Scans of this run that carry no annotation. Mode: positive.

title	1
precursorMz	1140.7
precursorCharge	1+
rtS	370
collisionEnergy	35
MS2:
1123.5 | 48
1122.5 | 320
1112.6 | 41
1083.6 | 125
1082.5 | 1000
1081.3 | 37
1054.3 | 39
1011.5 | 51
915.5 | 23
880.4 | 24

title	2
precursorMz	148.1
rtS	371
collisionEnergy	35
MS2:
130.1 | 1000
102.1 | 200

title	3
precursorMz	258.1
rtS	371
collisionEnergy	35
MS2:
104.2 | 1000

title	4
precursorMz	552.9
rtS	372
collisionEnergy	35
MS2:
535.3 | 373
534.0 | 301
433.3 | 740
425.0 | 319
420.4 | 216
419.2 | 628
362.3 | 570
329.9 | 1000
325.5 | 462
324.2 | 285

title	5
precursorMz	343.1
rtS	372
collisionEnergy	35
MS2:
328.1 | 37
325.0 | 1000
321.7 | 22
315.1 | 76
311.1 | 26
305.7 | 26
288.6 | 69
286.3 | 22
275.1 | 34
270.7 | 28
230.2 | 28
181.1 | 31
165.3 | 23
162.9 | 45
127.0 | 44

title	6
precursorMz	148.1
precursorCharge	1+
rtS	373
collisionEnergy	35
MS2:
130.1 | 1000
102.1 | 196

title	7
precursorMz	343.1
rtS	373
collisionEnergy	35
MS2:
343.1 | 30
324.9 | 1000
315.0 | 78
289.1 | 22
279.1 | 24
180.9 | 36

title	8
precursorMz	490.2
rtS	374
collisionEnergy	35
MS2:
471.1 | 52
343.1 | 23
309.7 | 24
148.1 | 1000

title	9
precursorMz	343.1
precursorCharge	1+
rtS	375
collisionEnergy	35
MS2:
326.8 | 29
325.9 | 39
324.9 | 1000
316.1 | 71
315.2 | 191
301.0 | 62
300.0 | 32
289.9 | 37
289.0 | 62
279.1 | 32
275.2 | 86
273.3 | 23
258.9 | 71
233.1 | 41
231.2 | 22
180.8 | 75
167.0 | 30
163.1 | 79
146.0 | 24
145.0 | 26

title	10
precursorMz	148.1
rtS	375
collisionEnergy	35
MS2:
130.1 | 1000
102.1 | 202

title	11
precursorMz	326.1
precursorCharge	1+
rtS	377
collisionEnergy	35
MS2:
308.1 | 122
289.9 | 759
289.2 | 218
288.2 | 30
282.1 | 413
272.1 | 210
271.5 | 68
270.3 | 90
269.2 | 1000
268.2 | 249
260.1 | 100
259.4 | 59
254.1 | 46
253.4 | 37
224.2 | 42
212.1 | 29
164.1 | 43
163.1 | 96
145.9 | 52
145.0 | 51
128.2 | 36
127.4 | 71

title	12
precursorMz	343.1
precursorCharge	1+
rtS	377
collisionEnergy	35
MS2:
333.8 | 35
328.2 | 31
326.0 | 619
325.0 | 1000
324.3 | 144
316.2 | 34
314.9 | 64
302.0 | 56
301.2 | 57
296.9 | 37
289.5 | 144
271.8 | 46
263.4 | 67
254.0 | 29
253.1 | 94
239.2 | 29
224.1 | 36
145.1 | 68
104.3 | 33

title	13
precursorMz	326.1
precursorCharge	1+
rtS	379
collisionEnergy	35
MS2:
308.1 | 107
290.0 | 917
289.3 | 381
288.3 | 50
282.0 | 408
272.0 | 410
270.2 | 125
269.2 | 1000
268.3 | 291
260.0 | 118
259.4 | 31
258.8 | 34
254.0 | 134
248.2 | 36
224.0 | 63
164.1 | 83
163.1 | 139
146.1 | 77
145.1 | 78
128.2 | 102
127.1 | 57
97.2 | 33

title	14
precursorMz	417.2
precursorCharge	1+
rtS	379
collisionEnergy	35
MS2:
399.4 | 40
363.3 | 21
350.3 | 23
348.8 | 63
339.9 | 21
325.0 | 60
287.0 | 52
255.0 | 1000
236.9 | 85
163.0 | 259
145.1 | 76
143.8 | 22

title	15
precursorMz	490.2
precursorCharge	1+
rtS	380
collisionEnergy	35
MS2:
417.8 | 23
148.2 | 1000

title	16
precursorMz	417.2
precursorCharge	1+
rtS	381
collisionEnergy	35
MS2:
327.0 | 36
324.8 | 142
254.9 | 1000
163.0 | 170

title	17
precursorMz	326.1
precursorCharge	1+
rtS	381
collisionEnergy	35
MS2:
307.9 | 27
289.9 | 163
288.9 | 118
282.1 | 166
272.1 | 102
270.3 | 106
269.2 | 1000
268.2 | 265
254.1 | 23
236.3 | 26
213.2 | 22

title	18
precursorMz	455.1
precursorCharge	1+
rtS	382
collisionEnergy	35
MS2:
331.3 | 73
325.0 | 59
296.2 | 47
293.2 | 1000
291.1 | 64
260.6 | 50
250.4 | 85
249.5 | 50
220.0 | 43
191.5 | 139
187.1 | 59
163.2 | 50

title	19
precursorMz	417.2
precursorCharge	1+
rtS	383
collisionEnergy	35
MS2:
399.2 | 24
324.8 | 92
255.0 | 1000
254.4 | 170
171.1 | 31
163.0 | 291

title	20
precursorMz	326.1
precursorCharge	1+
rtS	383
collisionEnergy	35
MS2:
308.1 | 30
289.8 | 392
288.9 | 58
282.1 | 197
272.1 | 86
270.2 | 78
269.2 | 1000
268.3 | 344
253.6 | 26
248.3 | 23
236.0 | 24
213.3 | 30
164.0 | 34
163.1 | 21
145.0 | 37

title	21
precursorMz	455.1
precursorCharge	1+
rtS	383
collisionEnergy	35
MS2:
436.2 | 99
383.6 | 39
293.1 | 1000
241.5 | 76
191.2 | 36
171.3 | 59

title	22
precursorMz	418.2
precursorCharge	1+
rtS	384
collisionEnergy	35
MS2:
382.0 | 123
346.3 | 146
327.0 | 397
326.0 | 126
325.2 | 195
286.1 | 266
260.9 | 135
256.0 | 1000
255.2 | 265
254.6 | 477
252.0 | 50
214.3 | 129
164.2 | 265
162.9 | 501
146.2 | 160

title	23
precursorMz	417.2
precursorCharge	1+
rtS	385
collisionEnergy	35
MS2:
324.7 | 137
254.9 | 1000
237.4 | 40
163.0 | 209

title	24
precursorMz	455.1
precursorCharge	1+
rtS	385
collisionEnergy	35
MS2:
438.4 | 193
334.2 | 68
325.3 | 68
306.0 | 151
292.9 | 1000
256.2 | 47

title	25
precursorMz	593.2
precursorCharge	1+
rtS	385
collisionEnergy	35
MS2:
476.8 | 104
416.9 | 417
416.3 | 177
339.1 | 22
324.8 | 42
254.9 | 639
177.1 | 1000

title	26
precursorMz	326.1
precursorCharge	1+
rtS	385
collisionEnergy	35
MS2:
308.0 | 79
289.8 | 456
288.0 | 20
282.1 | 237
272.0 | 116
270.2 | 213
269.2 | 1000
268.2 | 305
260.0 | 45
259.1 | 35
254.0 | 70
236.2 | 37
215.1 | 25
163.9 | 34
163.1 | 64
146.0 | 24
145.2 | 70
127.1 | 29

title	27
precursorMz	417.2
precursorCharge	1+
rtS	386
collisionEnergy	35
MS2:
399.0 | 32
325.1 | 45
324.4 | 66
254.9 | 1000
163.1 | 236
145.1 | 45

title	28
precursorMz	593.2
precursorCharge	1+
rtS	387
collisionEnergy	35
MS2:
476.5 | 107
417.1 | 213
416.3 | 313
381.2 | 125
338.7 | 62
254.9 | 884
223.0 | 32
177.1 | 1000
171.1 | 21

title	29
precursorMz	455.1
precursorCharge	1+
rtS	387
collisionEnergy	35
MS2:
437.2 | 96
392.7 | 75
385.8 | 89
353.7 | 150
337.3 | 156
335.6 | 232
293.1 | 1000

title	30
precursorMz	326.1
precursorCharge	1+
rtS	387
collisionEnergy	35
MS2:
317.1 | 32
308.2 | 56
307.2 | 22
290.4 | 42
289.7 | 646
282.1 | 277
272.0 | 245
270.2 | 152
269.2 | 1000
268.2 | 199
259.4 | 23
254.1 | 99
253.1 | 41
248.1 | 21
236.1 | 136
218.0 | 23
213.1 | 85
164.2 | 39
162.9 | 57
146.1 | 92
145.4 | 48
128.0 | 28

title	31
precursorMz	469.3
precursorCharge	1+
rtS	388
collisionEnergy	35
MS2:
351.8 | 1000
235.1 | 541

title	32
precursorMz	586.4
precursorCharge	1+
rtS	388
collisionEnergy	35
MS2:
511.5 | 223
469.0 | 719
397.1 | 355
389.1 | 113
352.0 | 1000

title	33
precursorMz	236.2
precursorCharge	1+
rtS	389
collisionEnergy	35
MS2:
133.3 | 35
132.3 | 57
119.2 | 422
118.2 | 1000
86.2 | 120

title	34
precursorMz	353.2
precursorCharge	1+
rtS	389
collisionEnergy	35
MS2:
262.0 | 34
236.2 | 285
235.1 | 1000
118.2 | 23

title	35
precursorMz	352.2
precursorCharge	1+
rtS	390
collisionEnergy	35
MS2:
235.1 | 1000
118.2 | 67

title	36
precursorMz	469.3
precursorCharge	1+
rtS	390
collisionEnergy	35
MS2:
351.8 | 1000
351.1 | 96
235.1 | 592

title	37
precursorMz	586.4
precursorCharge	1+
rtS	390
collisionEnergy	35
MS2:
468.8 | 974
468.0 | 334
352.1 | 816
235.2 | 1000

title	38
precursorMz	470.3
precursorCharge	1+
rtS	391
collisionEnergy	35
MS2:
353.0 | 30
351.9 | 1000
351.3 | 223
235.1 | 398

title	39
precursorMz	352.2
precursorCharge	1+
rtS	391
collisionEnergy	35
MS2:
235.1 | 1000
118.2 | 61

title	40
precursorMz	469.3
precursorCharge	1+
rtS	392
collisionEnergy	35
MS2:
351.9 | 1000
351.3 | 224
235.2 | 713

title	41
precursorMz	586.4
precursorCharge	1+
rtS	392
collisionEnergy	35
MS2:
570.2 | 558
468.8 | 1000
468.1 | 262
422.9 | 637
352.0 | 649
235.3 | 545

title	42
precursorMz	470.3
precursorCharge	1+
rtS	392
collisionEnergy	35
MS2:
352.9 | 30
351.8 | 1000
235.1 | 325

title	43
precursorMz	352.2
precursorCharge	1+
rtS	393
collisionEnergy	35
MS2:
235.2 | 1000
118.1 | 66

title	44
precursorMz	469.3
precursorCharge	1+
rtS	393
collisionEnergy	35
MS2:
351.8 | 1000
235.2 | 545

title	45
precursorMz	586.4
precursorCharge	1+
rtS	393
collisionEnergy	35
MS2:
468.8 | 860
364.4 | 253
351.9 | 1000
234.9 | 218

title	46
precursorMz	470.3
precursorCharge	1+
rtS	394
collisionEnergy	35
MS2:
362.0 | 24
353.0 | 833
351.9 | 1000
236.2 | 350
235.1 | 774

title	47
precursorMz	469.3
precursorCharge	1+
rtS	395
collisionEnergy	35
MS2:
351.8 | 1000
235.2 | 497

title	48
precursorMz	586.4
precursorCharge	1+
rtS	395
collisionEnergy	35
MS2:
569.0 | 763
494.4 | 1000
468.8 | 439
468.2 | 668
358.2 | 435

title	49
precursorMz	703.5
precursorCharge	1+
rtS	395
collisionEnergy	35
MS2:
274.4 | 1000

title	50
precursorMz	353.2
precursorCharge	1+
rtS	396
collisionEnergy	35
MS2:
317.2 | 24
307.0 | 67
305.9 | 87
262.0 | 49
236.2 | 246
235.1 | 1000
231.3 | 27
207.2 | 24
118.3 | 40

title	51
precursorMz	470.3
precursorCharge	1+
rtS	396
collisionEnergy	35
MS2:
424.0 | 21
409.9 | 29
352.9 | 1000
351.9 | 478
341.8 | 21
308.1 | 25
236.2 | 410
235.1 | 383

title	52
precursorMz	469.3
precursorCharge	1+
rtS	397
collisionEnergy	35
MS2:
352.0 | 1000
351.2 | 106
235.2 | 562
234.6 | 27

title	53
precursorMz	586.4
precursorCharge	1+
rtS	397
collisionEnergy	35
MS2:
568.4 | 472
518.4 | 1000
512.6 | 134
511.5 | 183
469.0 | 460
352.0 | 456
341.3 | 186
296.3 | 388
277.4 | 339

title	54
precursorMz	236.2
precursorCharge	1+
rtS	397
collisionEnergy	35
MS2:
133.2 | 46
132.3 | 76
119.1 | 705
118.2 | 1000
87.3 | 145
86.2 | 729

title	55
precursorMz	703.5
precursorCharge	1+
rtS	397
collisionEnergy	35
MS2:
686.1 | 764
685.5 | 1000
605.0 | 609
593.0 | 535
585.7 | 369
520.0 | 223
483.3 | 336
449.0 | 730
391.2 | 734
371.1 | 291

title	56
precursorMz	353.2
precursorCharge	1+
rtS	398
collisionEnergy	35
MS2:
336.1 | 31
329.4 | 36
315.1 | 22
309.9 | 35
308.2 | 101
307.3 | 109
272.0 | 47
255.0 | 114
249.0 | 85
236.2 | 1000
235.0 | 780
232.2 | 41
207.4 | 39
206.0 | 71
198.9 | 45
177.2 | 44
145.2 | 24
132.1 | 26
123.1 | 34
119.2 | 24
118.2 | 27

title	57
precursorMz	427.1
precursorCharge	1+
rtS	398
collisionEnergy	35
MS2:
409.1 | 25
298.1 | 1000

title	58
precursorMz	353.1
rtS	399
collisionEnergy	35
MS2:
343.9 | 68
308.0 | 75
307.0 | 152
306.2 | 27
305.2 | 31
265.3 | 43
262.2 | 25
261.2 | 25
255.0 | 139
249.2 | 23
244.3 | 40
236.2 | 134
235.2 | 1000
232.2 | 46
231.2 | 100
207.3 | 24
205.9 | 31
199.0 | 68
189.1 | 25
162.1 | 33
118.0 | 91
114.1 | 29

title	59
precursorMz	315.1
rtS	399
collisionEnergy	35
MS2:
306.1 | 52
303.3 | 100
297.8 | 118
297.0 | 249
287.1 | 257
274.1 | 62
270.8 | 34
269.0 | 63
254.9 | 56
253.2 | 97
243.1 | 37
237.1 | 60
229.4 | 64
214.0 | 25
198.3 | 446
165.2 | 39
154.2 | 65
153.1 | 1000
135.1 | 139
124.0 | 60
116.9 | 113
108.1 | 42

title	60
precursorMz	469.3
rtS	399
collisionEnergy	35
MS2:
451.0 | 48
432.8 | 21
423.1 | 23
367.9 | 21
352.0 | 1000
351.2 | 94
340.1 | 141
339.1 | 28
322.8 | 36
307.4 | 28
293.2 | 67
283.9 | 30
235.2 | 300

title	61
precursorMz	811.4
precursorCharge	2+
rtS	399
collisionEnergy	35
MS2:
1223.4 | 33
1222.4 | 87
1221.4 | 79
1166.5 | 49
1165.4 | 133
1164.4 | 212
1066.4 | 48
1065.3 | 86
994.4 | 52
794.0 | 47
793.1 | 91
788.9 | 36
788.1 | 169
737.4 | 223
736.5 | 1000
727.8 | 81
722.6 | 216
680.5 | 502
679.8 | 359
667.0 | 37
666.1 | 222
308.2 | 43

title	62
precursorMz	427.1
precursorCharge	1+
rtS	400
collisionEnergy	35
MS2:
409.1 | 25
298.2 | 1000
235.1 | 21

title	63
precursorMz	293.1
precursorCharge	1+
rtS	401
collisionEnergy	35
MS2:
275.8 | 436
275.1 | 1000
274.2 | 323
264.1 | 420
258.2 | 162
257.1 | 259
236.5 | 387
235.6 | 258
229.4 | 537
218.0 | 820
217.2 | 550
200.1 | 338
184.0 | 275
176.2 | 242
160.4 | 403
159.2 | 226

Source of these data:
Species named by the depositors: Spinacia oleracea
Acquired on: LTQ-FT (Thermo Fisher Scientific)
Sample: treatment: normal film; cultivar: Kurohaminstarland; organism: Spinacia oleracea; tissue: leaf
Repository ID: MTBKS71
